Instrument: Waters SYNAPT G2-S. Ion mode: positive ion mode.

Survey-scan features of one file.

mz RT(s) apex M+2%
838.5488 679 9.7e2 -
144.0807 679 6.8e2 -
177.1134 679 6.1e2 -
711.5669 684 1.4e3 -
727.6338 684 9.7e2 -
726.5656 684 7.1e2 -
727.5487 688 1.7e3 -
111.0917 688 9.9e2 -
743.4822 688 6.1e2 -
688.5603 688 5.8e2 -
189.1136 688 5.2e2 -
123.0555 688 4.7e2 -
752.5199 692 1.8e3 -
822.5614 692 1.3e3 -
726.5491 692 1.1e3 -
812.5267 692 9.0e2 -
777.5603 692 8.5e2 -
799.5712 692 7.7e2 -
728.5610 692 7.6e2 -
151.1232 692 6.8e2 -
333.0936 692 6.6e2 -
405.1718 692 6.2e2 -
351.0984 692 5.6e2 -
824.6634 692 5.5e2 -
839.6236 696 6.8e2 -
838.5314 696 4.8e2 -
377.1190 699 5.6e2 -
787.5427 704 1.6e3 -
751.5210 704 1.6e3 -
824.5712 704 1.3e3 -
820.5403 704 7.9e2 -
813.5310 704 7.3e2 -
723.5258 704 5.3e2 -
845.5085 708 1.7e3 -
786.5058 708 8.5e2 -
729.5633 708 5.6e2 -
844.5337 712 1.4e3 -
717.5214 712 1.2e3 -
783.4290 712 1.0e3 -
118.0864 712 6.2e2 -
787.5805 716 1.0e3 -
809.4429 716 8.9e2 -
828.0396 716 7.9e2 -
746.5816 716 6.4e2 -
290.0739 716 5.6e2 -
166.0974 721 9.7e2 -
774.5551 721 7.8e2 -
749.6265 721 7.3e2 -
687.5712 721 6.6e2 -
139.0981 721 6.5e2 -
669.5218 721 6.4e2 -
114.0915 721 6.2e2 -
809.6506 721 5.3e2 -
158.0964 724 1.5e3 -
741.5148 724 1.3e3 -
137.1074 724 1.0e3 -
766.5355 724 9.2e2 -
734.6481 724 8.9e2 -
750.5525 724 8.7e2 -
776.5728 724 8.7e2 -
812.5159 724 7.5e2 -
712.6034 724 6.8e2 -
136.0866 724 4.6e2 -
149.1077 724 4.3e2 -
356.1908 724 4.1e2 -
738.6303 728 1.0e3 -
165.1138 728 1.0e3 -
757.5887 728 8.9e2 -
767.5333 728 7.5e2 -
710.5774 728 7.4e2 -
813.6734 728 6.7e2 -
799.5868 728 6.4e2 -
757.5061 728 4.9e2 -
705.5013 728 4.2e2 -
748.6095 733 1.1e3 -
724.6113 733 1.1e3 -
711.5431 733 1.1e3 -
130.0654 733 9.1e2 -
745.5335 733 9.1e2 -
686.5515 733 8.5e2 -
720.5232 733 8.3e2 -
772.6145 733 7.7e2 -
301.0737 733 7.6e2 -
751.5550 733 7.5e2 -
752.6371 733 6.9e2 -
742.5493 733 6.6e2 -
189.1129 733 6.5e2 -
147.0917 733 4.7e2 -
289.1251 733 4.4e2 -
792.4899 736 1.5e3 -
383.3266 736 1.2e3 -
743.5766 736 1.0e3 -
729.5571 736 9.6e2 -
111.0919 736 7.7e2 -
175.1319 736 7.7e2 -
799.6635 736 7.6e2 -
301.1621 736 7.6e2 -
230.1408 736 7.2e2 -
282.2206 736 6.2e2 -
713.5748 736 6.2e2 -
280.0972 736 6.1e2 -
750.6347 736 6.1e2 -
813.5981 736 6.0e2 -
800.5808 736 5.9e2 -
736.6495 736 5.0e2 -
825.6219 736 4.6e2 -
727.5396 741 1.4e3 -
383.3306 741 1.1e3 -
133.0637 741 6.2e2 -
830.5012 744 1.2e3 -
780.5031 744 6.0e2 -
712.5572 744 5.7e2 -
122.0966 749 1.3e3 -
810.5077 749 1.1e3 -
354.2837 749 1.1e3 -
725.6227 749 9.4e2 -
745.4892 749 8.7e2 -
679.5620 749 6.2e2 -
790.5725 749 6.0e2 -
772.5453 749 6.0e2 -
103.0754 749 5.5e2 -
824.5795 749 5.3e2 -
201.1116 749 5.1e2 -
762.4951 753 1.6e3 -
759.4292 753 1.6e3 -
789.5233 753 1.1e3 -
836.6722 753 5.3e2 -
808.6389 753 5.2e2 -
120.1020 753 4.8e2 -
134.0708 753 4.5e2 -
791.5361 756 1.8e3 -
719.4594 756 1.8e3 -
805.0475 756 1.2e3 -
332.3303 756 7.7e2 -
326.3773 756 6.9e2 -
809.6598 761 5.8e2 -
806.6387 761 5.7e2 -
807.8473 761 5.5e2 -
807.4655 761 5.3e2 -
808.0747 764 7.5e2 -
806.6641 764 5.3e2 -
829.6112 764 3.9e2 -
832.5053 769 6.0e2 -
834.5391 769 4.9e2 -
786.4477 773 1.5e3 -
807.8699 773 5.8e2 -
828.6329 773 5.6e2 -
807.1824 773 5.1e2 -
806.3990 773 4.4e2 -
818.0627 778 1.5e3 -
837.0427 778 1.1e3 -
808.1071 778 8.7e2 -
807.1123 778 5.9e2 -
807.4134 778 5.6e2 -
809.3104 778 5.1e2 -
829.6607 778 4.7e2 -
807.3016 778 3.9e2 -
848.5267 781 1.4e3 -
703.5669 781 9.5e2 -
797.4969 781 5.0e2 -
139.9878 781 4.1e2 -
687.5081 785 9.3e2 -
279.0929 789 1.8e3 -
787.5878 789 1.0e3 -
677.5833 789 9.6e2 -
761.5865 789 8.8e2 -
702.5428 793 1.7e3 -
165.1137 793 1.5e3 -
173.0786 793 1.4e3 -
261.1099 793 1.2e3 -
686.5513 793 1.2e3 -
725.5465 793 1.2e3 -
317.1194 793 1.2e3 -
158.0966 793 1.1e3 -
189.1139 793 8.4e2 -
383.3282 793 7.3e2 -
215.1258 798 1.8e3 -
719.5297 798 1.8e3 -
273.1680 798 1.5e3 -
375.2145 798 1.2e3 -
811.4707 798 9.3e2 -
185.1146 798 7.4e2 -
784.4986 801 1.4e3 -
808.0243 801 7.2e2 -
741.5140 810 1.7e3 -
127.9793 814 1.8e3 -
258.8619 814 1.6e3 -
100.9322 814 1.3e3 -
154.9903 814 1.1e3 -
496.3374 819 8.9e2 -
229.8603 819 6.1e2 -
273.8565 822 1.8e3 -
239.8882 822 1.6e3 -
200.8572 822 1.3e3 -
211.8937 822 1.2e3 -
165.9822 822 7.8e2 -
240.8894 822 6.6e2 -
330.8140 822 5.3e2 -
293.8529 827 1.3e3 -
185.8835 827 8.6e2 -
196.8867 827 8.3e2 -
226.9097 827 7.5e2 -
288.8610 827 5.4e2 -
171.0997 827 3.8e2 -
323.8330 831 5.3e2 -
201.8649 835 8.1e2 -
242.8932 835 7.5e2 -
149.9556 835 6.5e2 -
136.4621 835 6.0e2 -
225.9092 835 5.4e2 -
159.9689 835 4.9e2 -
124.9764 835 4.7e2 -
189.8660 835 2.8e2 -
218.8670 839 1.7e3 -
412.7631 839 1.1e3 -
192.9301 839 9.7e2 -
251.9017 839 7.7e2 -
260.8875 839 7.3e2 -
145.9298 839 6.7e2 -
259.8541 839 4.7e2 -
169.9140 839 4.0e2 -
315.8454 839 4.0e2 -
414.7663 839 3.4e2 -
158.0968 839 2.5e2 -
411.7553 842 1.8e3 -
303.8829 842 1.5e3 -
278.3415 842 6.8e2 -
196.4102 842 4.9e2 -
261.8545 842 4.9e2 -
297.8376 842 4.0e2 -
171.4200 842 3.9e2 -
329.8437 842 3.7e2 -
142.9577 842 3.6e2 -
269.8744 842 3.1e2 -
131.9616 842 2.4e2 -
173.8695 847 1.1e3 -
295.8328 847 8.7e2 -
453.7832 847 8.0e2 -
252.8986 847 4.8e2 -
127.9721 847 4.6e2 -
156.9655 847 4.1e2 -
159.9653 847 3.8e2 -
211.9261 847 3.7e2 -
270.9146 847 3.7e2 -
210.4081 847 3.7e2 -
296.8352 847 3.5e2 -
140.9967 847 3.3e2 -
305.8590 847 2.8e2 -
172.8623 851 1.1e3 -
408.7865 851 9.3e2 -
240.3908 851 7.7e2 -
276.8847 851 7.3e2 -
385.8339 851 6.5e2 -
263.8692 851 5.9e2 -
248.9041 851 5.5e2 -
254.8667 851 4.4e2 -
191.9186 851 4.3e2 -
280.8688 851 4.2e2 -
187.4053 851 4.2e2 -
248.3591 851 3.3e2 -
256.8576 851 3.3e2 -
232.8682 851 3.2e2 -
127.4577 851 3.1e2 -
219.9301 855 9.5e2 -
325.8702 855 5.4e2 -
311.9349 855 5.1e2 -
369.8302 855 4.9e2 -
379.7838 855 4.3e2 -
237.9315 855 3.7e2 -
199.9396 855 3.5e2 -
277.8929 855 3.1e2 -
221.9123 855 2.7e2 -
285.8815 859 6.3e2 -
168.9260 859 4.4e2 -
301.8531 859 3.4e2 -
307.9412 859 3.4e2 -
115.9397 859 2.9e2 -
304.8851 859 2.9e2 -
410.7662 864 3.3e2 -
260.8611 867 7.7e2 -
408.7970 867 6.2e2 -
192.9181 867 3.5e2 -
347.8495 867 2.8e2 -
165.9113 867 2.4e2 -
259.8516 875 2.8e2 -
248.9067 879 4.1e2 -
193.9403 879 3.3e2 -
